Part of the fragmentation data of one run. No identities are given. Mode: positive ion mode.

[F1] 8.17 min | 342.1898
peak_mz = [81.0684, 82.0624, 89.0659, 101.9848, 125.0007, 142.0312, 156.0501, 163.0751, 181.0450, 184.0741, 185.0555, 200.9212, 207.0588, 210.9561, 223.0718, 239.2346, 263.9784, 319.1896, 319.7028, 329.0088, 340.6581, 342.1923]
relInt = [89, 56, 102, 58, 92, 114, 60, 96, 71, 756, 82, 69, 107, 54, 54, 62, 53, 107, 74, 53, 109, 999]

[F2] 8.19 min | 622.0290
peak_mz = [184.0758, 239.0237, 245.9364, 283.0178, 285.9505, 331.9587, 351.8210, 363.2794, 393.9664, 411.9809, 431.1826, 449.1946, 455.9963, 467.1774, 477.9139, 477.9944, 492.2398, 540.0043, 558.0166, 584.2941, 619.3845, 622.0297]
relInt = [111, 29, 36, 31, 67, 68, 37, 47, 36, 27, 44, 54, 45, 28, 29, 40, 36, 39, 50, 36, 30, 999]

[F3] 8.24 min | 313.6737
peak_mz = [85.1013, 131.0036, 149.0134, 149.0573, 180.9594, 184.0754, 185.0802, 190.9637, 198.9756, 210.2183, 216.9909, 254.9907, 268.1514, 277.1593, 281.9120, 286.1577, 292.3258, 296.0574, 296.6754, 304.6779, 312.0312, 313.6707]
relInt = [58, 74, 50, 114, 96, 194, 52, 47, 96, 54, 47, 47, 69, 146, 42, 79, 53, 88, 56, 53, 44, 999]

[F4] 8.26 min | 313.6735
peak_mz = [97.0903, 99.9769, 136.9353, 148.0342, 163.0234, 167.0486, 172.9550, 184.0750, 203.9665, 210.9744, 212.9872, 240.0986, 268.1416, 272.0082, 273.0124, 276.8731, 277.1544, 278.1114, 286.1611, 287.2298, 299.0367, 313.6743]
relInt = [54, 61, 162, 54, 59, 63, 204, 222, 51, 120, 59, 208, 61, 58, 58, 65, 321, 52, 241, 58, 96, 999]

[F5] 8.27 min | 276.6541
peak_mz = [83.0887, 86.0944, 104.1051, 135.0800, 136.9315, 150.0413, 154.9415, 163.0795, 167.0484, 179.1023, 184.0733, 197.1521, 198.9651, 204.1491, 210.9652, 221.1201, 228.9790, 267.8811, 268.1007, 268.1471, 269.1602, 273.0117]
relInt = [214, 130, 246, 221, 175, 156, 162, 221, 240, 130, 999, 156, 344, 214, 130, 279, 130, 253, 234, 331, 156, 149]

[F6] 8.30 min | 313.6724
peak_mz = [104.1077, 125.0011, 131.0005, 149.0120, 149.0583, 167.0452, 184.0748, 192.9641, 198.9739, 212.2502, 216.9780, 240.1180, 267.8324, 270.2469, 272.7130, 277.1556, 286.1405, 286.1651, 293.1468, 295.1574, 297.1633, 313.6698]
relInt = [192, 61, 77, 86, 122, 74, 267, 48, 82, 76, 82, 50, 68, 54, 48, 273, 71, 79, 118, 54, 70, 999]

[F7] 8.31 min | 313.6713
peak_mz = [85.1054, 125.0035, 130.9991, 136.9369, 149.0130, 154.0208, 158.0259, 166.0653, 184.0751, 186.2167, 194.0794, 216.9362, 216.9724, 228.9809, 240.0995, 254.9884, 265.8413, 277.1526, 286.1571, 296.0386, 296.1339, 313.6717]
relInt = [54, 92, 95, 82, 47, 59, 59, 63, 232, 47, 63, 85, 80, 73, 50, 107, 52, 296, 163, 52, 47, 999]

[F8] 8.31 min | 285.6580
peak_mz = [123.1192, 135.9241, 148.1194, 153.0046, 164.1067, 167.1459, 180.9596, 182.1036, 210.9674, 216.0777, 216.9771, 224.0022, 226.0216, 228.9809, 240.0746, 244.2744, 245.0374, 254.9916, 267.2103, 268.1521, 277.1529, 283.8333]
relInt = [541, 666, 500, 458, 520, 500, 853, 666, 479, 458, 770, 500, 603, 583, 583, 645, 624, 999, 603, 749, 687, 749]

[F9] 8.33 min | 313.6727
peak_mz = [76.0211, 85.0655, 86.9914, 104.1057, 112.9932, 139.0325, 162.9426, 167.0108, 177.1236, 184.0762, 216.9784, 240.0304, 240.1060, 268.1518, 276.8437, 276.8810, 277.1484, 277.8871, 286.1497, 297.6730, 312.1407, 313.6723]
relInt = [58, 58, 56, 121, 69, 82, 61, 55, 69, 168, 58, 58, 110, 95, 55, 53, 253, 55, 114, 68, 56, 999]

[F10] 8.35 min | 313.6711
peak_mz = [104.1047, 119.0912, 131.0017, 149.0639, 163.0160, 170.1878, 178.0465, 180.9553, 184.0760, 190.9615, 210.9649, 212.9999, 214.9396, 216.9854, 240.0972, 256.0060, 259.1447, 277.1564, 286.1587, 290.1700, 294.2035, 313.6739]
relInt = [88, 70, 65, 117, 65, 58, 56, 105, 101, 101, 79, 67, 58, 97, 148, 67, 74, 213, 72, 74, 58, 999]

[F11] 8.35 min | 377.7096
peak_mz = [85.1028, 113.0450, 125.0013, 149.0578, 156.0464, 157.0298, 184.0442, 184.0744, 210.0597, 212.1333, 231.1364, 276.0376, 313.6773, 320.7060, 331.1458, 353.2091, 357.2891, 364.1692, 368.1726, 375.2365, 376.2079, 377.7075]
relInt = [74, 64, 71, 74, 109, 81, 67, 635, 76, 67, 78, 67, 86, 86, 76, 88, 83, 69, 74, 76, 178, 999]

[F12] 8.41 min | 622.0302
peak_mz = [184.0747, 245.9373, 247.9337, 254.9225, 267.9462, 269.9397, 274.9274, 287.9498, 288.9253, 289.9489, 331.9612, 363.2866, 379.3023, 393.9725, 413.9665, 494.0076, 540.0069, 558.0186, 573.3720, 619.3644, 620.3772, 622.0299]
relInt = [120, 34, 49, 37, 47, 37, 38, 49, 40, 44, 74, 60, 31, 51, 36, 43, 50, 57, 32, 128, 136, 999]

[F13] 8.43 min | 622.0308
peak_mz = [104.1060, 124.9981, 184.0713, 239.9797, 245.9271, 247.9331, 267.9418, 283.0204, 289.9472, 291.9412, 318.6573, 339.2908, 363.2905, 475.9966, 477.9925, 540.0040, 541.0098, 573.3549, 574.7718, 619.3668, 620.3748, 622.0304]
relInt = [42, 33, 54, 31, 51, 50, 35, 36, 32, 40, 34, 42, 31, 55, 39, 77, 45, 39, 32, 215, 89, 999]

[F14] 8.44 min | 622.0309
peak_mz = [184.0760, 225.9297, 243.9410, 245.9408, 274.9364, 291.9361, 352.2767, 353.9539, 393.9671, 455.9592, 478.0093, 540.0046, 543.1923, 558.0194, 560.2800, 573.3794, 609.9793, 618.3456, 619.3245, 619.3696, 620.3574, 622.0301]
relInt = [100, 27, 47, 29, 33, 46, 38, 37, 35, 30, 28, 93, 29, 47, 39, 29, 28, 45, 47, 100, 50, 999]

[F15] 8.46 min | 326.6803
peak_mz = [104.1052, 105.1105, 125.0003, 131.0091, 136.9321, 149.0110, 167.0392, 180.9592, 184.0717, 198.9701, 209.0989, 210.9691, 224.1048, 228.9796, 240.1062, 281.1221, 281.1557, 290.0832, 290.1608, 292.1655, 318.1734, 326.6790]
relInt = [264, 316, 303, 226, 412, 342, 258, 309, 690, 329, 245, 516, 258, 342, 309, 316, 361, 251, 999, 219, 271, 271]

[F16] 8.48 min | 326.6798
peak_mz = [104.0915, 118.9160, 121.1004, 124.9834, 125.0016, 149.0204, 180.9587, 183.9924, 184.0742, 211.0612, 216.9797, 228.9775, 240.1001, 261.1498, 281.1562, 288.1537, 290.0806, 290.1624, 301.1661, 301.6799, 314.0652, 326.6792]
relInt = [100, 86, 77, 77, 77, 164, 127, 80, 435, 82, 98, 86, 102, 91, 209, 109, 98, 999, 164, 93, 105, 437]

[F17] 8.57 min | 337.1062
peak_mz = [98.0961, 118.9228, 131.0009, 133.0551, 142.9444, 148.8994, 164.9836, 181.0831, 189.1630, 191.0184, 246.9948, 257.1674, 263.0004, 281.0947, 294.1205, 301.8873, 305.7065, 319.9956, 323.2403, 331.2263, 332.1891, 337.1040]
relInt = [99, 87, 62, 59, 96, 65, 65, 53, 62, 53, 90, 65, 56, 84, 102, 59, 56, 108, 77, 93, 105, 999]

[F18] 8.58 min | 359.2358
peak_mz = [82.9450, 109.1007, 127.0586, 161.1284, 177.0274, 182.9950, 198.2241, 212.9355, 213.1737, 214.1749, 221.9852, 232.0272, 256.1754, 256.2149, 257.2266, 258.2056, 290.1505, 313.2315, 313.6735, 334.9460, 342.2419, 357.2545]
relInt = [175, 162, 187, 175, 144, 199, 710, 223, 235, 187, 205, 144, 180, 999, 253, 150, 205, 150, 156, 187, 301, 427]

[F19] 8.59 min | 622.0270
peak_mz = [90.0639, 123.0486, 125.0022, 182.9799, 184.0732, 185.0831, 274.9351, 294.2426, 368.1533, 393.9688, 467.7835, 476.0195, 477.9878, 509.1838, 522.6801, 540.0105, 576.0644, 578.3113, 618.8197, 619.3314, 620.3883, 622.0275]
relInt = [26, 25, 26, 27, 207, 35, 38, 27, 28, 28, 28, 35, 54, 26, 28, 79, 28, 31, 34, 30, 50, 999]

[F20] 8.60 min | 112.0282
peak_mz = [88.0045, 89.0050, 90.0175, 93.0195, 97.0124, 97.0269, 98.0057, 99.0170, 99.9931, 100.0119, 102.9374, 103.0277, 106.0152, 107.0114, 109.0199, 112.0276]
relInt = [57, 105, 96, 435, 105, 111, 246, 234, 96, 255, 54, 66, 153, 105, 201, 999]

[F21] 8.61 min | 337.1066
peak_mz = [109.1042, 121.1016, 151.0064, 156.0755, 191.9845, 206.9267, 221.1146, 228.9766, 231.0540, 239.0035, 239.0485, 244.3040, 259.0201, 262.9775, 270.9856, 288.9935, 293.0457, 294.2347, 296.9626, 315.0878, 318.1469, 337.1020]
relInt = [110, 110, 145, 145, 97, 92, 106, 141, 106, 97, 158, 92, 92, 198, 128, 114, 136, 97, 128, 106, 123, 999]

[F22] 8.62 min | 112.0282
peak_mz = [78.9977, 79.0178, 84.0140, 93.0161, 97.0054, 98.0064, 99.0196, 101.0083, 102.0258, 106.0106, 109.0210, 109.0353, 112.0286]
relInt = [65, 65, 180, 115, 194, 342, 79, 76, 67, 109, 70, 51, 999]

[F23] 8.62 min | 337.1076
peak_mz = [123.0559, 129.0289, 147.1192, 150.8397, 151.0755, 158.9956, 163.1542, 179.0685, 181.0954, 185.0466, 198.9395, 202.9648, 211.0112, 221.1146, 228.9854, 244.9470, 254.8490, 290.8896, 292.0679, 308.3119, 335.2263, 337.1055]
relInt = [116, 77, 127, 93, 77, 139, 89, 96, 81, 100, 96, 123, 77, 85, 77, 131, 147, 96, 112, 104, 204, 999]

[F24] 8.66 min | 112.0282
peak_mz = [84.0164, 88.0060, 93.0214, 93.9989, 97.0088, 100.0103, 103.0227, 106.0026, 107.0125, 112.0293]
relInt = [72, 183, 183, 100, 244, 240, 90, 86, 236, 999]

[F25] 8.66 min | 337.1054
peak_mz = [88.0432, 125.0209, 151.0723, 169.0226, 172.9514, 181.0208, 185.9998, 198.9012, 264.0067, 267.0114, 274.0495, 294.2373, 295.1679, 300.0074, 312.1542, 335.1347, 335.1776, 335.1992, 335.2587, 335.2799, 335.3207, 337.1062]
relInt = [124, 90, 98, 109, 128, 132, 117, 79, 75, 121, 124, 124, 75, 98, 83, 98, 102, 90, 109, 109, 121, 999]

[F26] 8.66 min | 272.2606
peak_mz = [98.1009, 116.9865, 119.0853, 121.0637, 152.9884, 163.0270, 184.0716, 194.0227, 216.9783, 221.0372, 221.1524, 227.1157, 230.0059, 242.9850, 244.2630, 249.0446, 249.1316, 252.0090, 254.1756, 254.2581, 255.2541, 272.2572]
relInt = [114, 99, 88, 77, 165, 121, 84, 73, 129, 66, 70, 118, 88, 107, 246, 103, 73, 118, 62, 88, 118, 999]

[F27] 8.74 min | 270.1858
peak_mz = [111.1188, 139.0523, 144.0853, 155.0629, 172.1188, 176.0012, 176.9876, 177.9448, 184.0919, 184.1138, 186.1282, 196.9779, 198.1304, 200.1462, 214.1600, 228.9944, 242.0475, 242.1918, 244.2333, 244.2620, 268.3085, 270.1823]
relInt = [64, 62, 49, 62, 97, 60, 55, 53, 55, 304, 51, 80, 53, 171, 249, 70, 55, 442, 92, 53, 58, 999]

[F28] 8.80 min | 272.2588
peak_mz = [90.0588, 117.0720, 147.1128, 157.0087, 158.0856, 172.1078, 179.9515, 183.1354, 192.9171, 198.9569, 215.1667, 227.2538, 244.2685, 250.0453, 254.2509, 255.2483, 256.2709, 272.2613]
relInt = [125, 121, 129, 166, 50, 142, 117, 67, 46, 67, 92, 100, 358, 96, 83, 196, 83, 999]

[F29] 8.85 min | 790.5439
peak_mz = [123.1194, 184.0761, 184.1431, 265.2538, 274.1758, 308.3040, 330.1219, 341.3075, 346.2279, 449.7328, 511.2962, 544.6230, 649.5176, 650.5137, 651.4730, 651.5190, 752.5201, 786.4973, 787.4871, 788.3600, 788.4094, 790.5378]
relInt = [115, 410, 76, 97, 92, 124, 78, 83, 81, 90, 83, 122, 999, 348, 85, 110, 83, 76, 101, 138, 127, 743]

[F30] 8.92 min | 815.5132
peak_mz = [109.0707, 146.0525, 184.0734, 230.1139, 231.1170, 249.1268, 251.1785, 291.2255, 375.2009, 495.2644, 551.2985, 721.8232, 729.4022, 730.3979, 737.1938, 774.3033, 811.4641, 811.5603, 812.5244, 812.5806, 813.4404, 815.5135]
relInt = [8, 7, 49, 8, 8, 8, 7, 7, 7, 8, 9, 10, 54, 11, 9, 8, 11, 41, 17, 9, 13, 999]

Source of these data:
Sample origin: Mus musculus
Acquired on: Bruker impact HD (Q-TOF)
Preparation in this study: Tissue and biofluid extracts analysed by LC-MS/MS on a Bruker impact HD Q-TOF.
Treatment: saline (vehicle control)
Material: fetal liver
Time: embryonic day 17.5
Dataset: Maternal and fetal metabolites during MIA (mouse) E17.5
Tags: Microbiome, pregnancy, fetomaternal
